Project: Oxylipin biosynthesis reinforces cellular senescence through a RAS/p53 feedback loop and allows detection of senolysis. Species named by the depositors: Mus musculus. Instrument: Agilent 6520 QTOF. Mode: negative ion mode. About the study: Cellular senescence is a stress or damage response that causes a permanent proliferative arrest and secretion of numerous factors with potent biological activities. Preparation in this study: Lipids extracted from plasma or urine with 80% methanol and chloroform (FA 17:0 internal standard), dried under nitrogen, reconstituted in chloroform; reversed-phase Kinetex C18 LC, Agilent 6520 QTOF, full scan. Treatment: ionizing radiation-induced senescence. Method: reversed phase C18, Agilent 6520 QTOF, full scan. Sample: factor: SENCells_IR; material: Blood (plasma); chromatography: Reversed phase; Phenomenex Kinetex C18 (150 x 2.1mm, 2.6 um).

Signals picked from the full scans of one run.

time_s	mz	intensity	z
1919	810.529	6.4e3	-
1919	700.533	6.3e3	-
1921	239.060	6.0e3	-
1921	852.613	3.3e3	-
1923	700.548	7.8e3	-
1923	155.104	2.4e3	-
1923	791.548	2.3e3	-
1924	596.526	9.6e4	-
1924	906.535	7.3e3	-
1924	864.582	4.5e3	-
1924	831.593	3.4e3	-
1924	199.166	2.6e3	-
1925	149.009	4.9e3	-
1926	803.593	3.0e3	-
1926	431.336	2.5e3	-
1927	743.623	1.6e5	1
1927	313.079	5.2e3	-
1927	776.554	3.6e3	-
1927	491.356	2.8e3	-
1927	851.482	2.6e3	-
1928	756.553	3.9e3	-
1928	762.551	3.1e3	-
1929	117.056	1.2e4	-
1930	775.620	4.7e3	-
1930	790.549	3.3e3	-
1930	777.561	2.5e3	-
1931	75.007	3.4e3	-
1933	702.596	1.5e4	-
1933	789.544	3.1e3	-
1933	229.171	2.4e3	-
1935	490.328	9.9e3	-
1935	507.472	2.9e3	-
1936	773.629	1.3e4	-
1936	823.444	1.1e4	-
1936	815.560	2.5e3	-
1937	223.028	8.9e3	-
1938	127.073	3.4e3	-
1939	746.624	1.6e4	-
1939	935.576	3.3e3	-
1939	814.559	3.0e3	-
1939	491.357	2.8e3	-
1939	755.545	2.5e3	-
1941	281.247	4.8e3	-
1941	756.555	4.4e3	-
1942	1034.991	5.6e4	-
1942	830.591	5.6e3	1
1943	643.574	5.8e3	-
1944	113.989	1.6e4	-
1944	728.593	1.5e4	-
1944	268.954	3.5e3	-
1945	651.501	1.6e4	-
1946	489.326	2.2e4	-
1947	538.511	7.4e3	-
1947	327.234	3.6e3	-
1947	731.552	2.7e3	-
1947	740.527	2.3e3	-
1948	745.625	4.6e4	-
1948	597.529	3.9e4	-
1948	367.357	7.8e3	-
1948	794.408	5.9e3	-
1948	789.548	3.3e3	-
1948	213.148	2.8e3	-
1949	775.550	2.8e3	-
1949	153.091	2.7e3	-
1951	598.532	9.0e3	-
1951	934.566	5.7e3	-
1951	907.542	4.2e3	-
1951	776.566	4.0e3	-
1951	199.166	2.7e3	-
1951	826.593	2.4e3	-
1952	1035.992	1.1e4	-
1952	431.338	2.6e3	-
1953	112.986	6.6e5	-
1953	114.990	3.7e3	-
1953	139.076	3.4e3	-
1955	805.574	3.8e3	1
1956	536.505	9.5e4	1
1958	389.306	6.0e3	-
1958	804.569	5.9e3	-
1958	795.416	2.9e3	-
1958	572.479	2.6e3	-
1958	825.619	2.4e3	-
1960	169.086	2.8e3	-
1963	768.552	4.1e3	-
1963	702.532	2.3e3	-
1964	650.497	3.6e4	-
1964	652.504	4.1e3	-
1966	365.342	6.9e3	-
1966	257.173	2.8e3	-
1967	213.147	3.1e3	-
1968	716.524	2.5e3	-
1970	766.539	7.3e3	1
1970	186.103	4.4e3	-
1970	851.478	2.7e3	-
1970	520.911	2.3e3	-
1976	582.509	2.3e3	-
1977	508.476	2.5e3	-
1979	722.513	2.8e4	1
1980	339.326	7.4e3	-
1980	804.565	3.4e3	-
1982	724.520	4.6e3	-
1985	1035.992	9.9e3	-
1992	776.548	2.4e3	-
1994	748.528	1.2e4	-
1997	749.532	5.6e3	-
2002	303.233	8.5e3	-
2003	141.017	1.0e4	-
2011	96.961	2.3e3	-
2044	170.944	3.3e3	-
2047	334.977	3.2e3	-
2054	110.984	5.7e3	-
2054	194.988	3.2e3	-
2056	173.013	4.3e3	-
2057	176.989	2.7e3	-
2058	374.991	4.4e3	-
2061	217.003	3.8e4	-
2062	156.981	3.4e3	1
2064	218.006	2.9e3	-
2076	384.935	2.5e3	-
2112	982.021	5.5e3	1
